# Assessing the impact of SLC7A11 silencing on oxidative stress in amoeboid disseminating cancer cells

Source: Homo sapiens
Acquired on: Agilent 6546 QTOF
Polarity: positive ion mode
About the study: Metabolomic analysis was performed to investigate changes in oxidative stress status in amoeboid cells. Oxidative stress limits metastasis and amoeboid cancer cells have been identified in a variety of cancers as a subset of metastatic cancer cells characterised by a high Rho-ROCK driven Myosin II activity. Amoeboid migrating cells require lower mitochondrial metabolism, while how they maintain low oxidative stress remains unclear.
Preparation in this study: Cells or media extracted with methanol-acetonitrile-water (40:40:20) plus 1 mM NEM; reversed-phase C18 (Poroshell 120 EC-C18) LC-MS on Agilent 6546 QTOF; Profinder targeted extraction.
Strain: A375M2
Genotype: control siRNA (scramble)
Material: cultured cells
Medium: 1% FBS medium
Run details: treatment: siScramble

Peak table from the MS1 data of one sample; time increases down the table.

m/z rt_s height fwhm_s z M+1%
794.563 1159 6.5e3 23 - -
297.240 1159 6.4e3 49 - -
399.154 1159 6.2e3 10 - -
551.354 1159 6.0e3 29 - -
365.192 1159 5.9e3 13 - -
249.182 1159 5.8e3 36 - -
425.230 1159 5.5e3 29 - -
364.280 1159 5.3e3 11 - -
442.298 1159 5.2e3 19 - -
913.681 1159 5.2e3 12 - -
382.439 1160 9.5e3 23 - -
393.312 1160 5.5e3 7 - -
333.313 1160 5.5e3 24 - -
523.321 1160 5.1e3 32 - -
641.311 1161 2.6e4 14 - -
399.275 1161 9.3e3 30 - -
467.201 1161 8.6e3 6 - -
335.254 1161 8.2e3 9 - -
704.208 1161 7.9e3 52 - -
181.158 1161 6.2e3 5 - -
851.553 1161 5.5e3 39 - -
372.346 1161 4.9e3 6 - -
383.160 1162 1.9e4 8 - -
149.022 1162 1.2e4 7 - -
395.299 1162 6.5e3 25 - -
621.413 1162 5.8e3 19 - -
443.399 1162 5.7e3 20 - -
534.444 1162 5.1e3 10 - -
407.274 1162 5.1e3 10 - -
523.248 1162 5.0e3 14 - -
387.423 1163 1.8e4 6 - -
185.131 1163 1.5e4 7 - -
373.275 1163 1.1e4 62 - -
157.100 1163 1.1e4 10 - -
105.069 1163 9.0e3 12 - -
631.285 1163 6.5e3 8 - -
429.296 1163 5.5e3 29 - -
409.289 1163 5.0e3 19 - -
679.278 1164 2.4e4 5 1 55
881.532 1164 2.1e4 6 1 68
725.416 1164 1.8e4 6 1 68
131.048 1164 1.5e4 5 - -
243.134 1164 1.3e4 6 - -
723.400 1164 1.2e4 5 - -
709.422 1164 1.0e4 5 - -
103.054 1164 9.9e3 5 - -
853.580 1164 8.4e3 24 - -
105.033 1164 7.2e3 11 - -
655.298 1164 6.9e3 4 - -
115.054 1164 6.1e3 8 - -
333.239 1164 5.1e3 10 - -
141.069 1164 4.9e3 7 - -
597.264 1165 1.1e4 5 - -
496.417 1165 6.2e3 27 - -
509.433 1165 5.2e3 4 - -
592.455 1166 6.5e3 37 - -
129.069 1167 1.1e4 11 - -
533.363 1167 9.8e3 16 - -
633.249 1167 8.7e3 9 - -
383.291 1167 7.4e3 24 - -
804.599 1167 6.1e3 8 - -
203.106 1167 5.5e3 6 - -
475.337 1167 5.2e3 11 - -
305.173 1168 2.5e4 12 - -
128.061 1168 2.3e4 10 - -
231.137 1168 1.5e4 7 - -
219.173 1168 1.2e4 7 - -
589.251 1168 1.1e4 4 - -
413.371 1168 9.4e3 5 - -
577.389 1168 6.9e3 24 - -
423.248 1168 6.8e3 4 - -
355.339 1168 6.3e3 69 - -
391.280 1168 5.8e3 54 - -
322.270 1168 5.7e3 4 - -
227.105 1169 2.5e4 6 - -
435.197 1169 1.8e4 6 - -
521.203 1169 1.4e4 6 - -
413.191 1169 1.4e4 16 - -
259.131 1169 1.4e4 6 - -
291.192 1169 1.3e4 10 - -
171.116 1169 1.2e4 8 - -
810.591 1169 6.1e3 14 - -
388.422 1169 5.3e3 24 - -
913.677 1169 4.9e3 13 - -
415.207 1170 2.0e4 9 - -
489.338 1170 9.7e3 20 - -
573.243 1170 8.1e3 16 - -
279.230 1170 8.0e3 44 - -
406.255 1170 7.6e3 10 - -
367.164 1170 7.5e3 4 - -
572.332 1170 7.3e3 6 - -
788.378 1170 6.4e3 5 - -
427.301 1170 6.3e3 18 - -
810.558 1170 6.3e3 15 - -
459.384 1170 5.6e3 14 - -
471.327 1170 5.5e3 9 - -
389.381 1171 2.2e4 59 - -
556.300 1171 1.6e4 6 - -
578.283 1171 1.1e4 6 - -
415.281 1171 8.8e3 16 - -
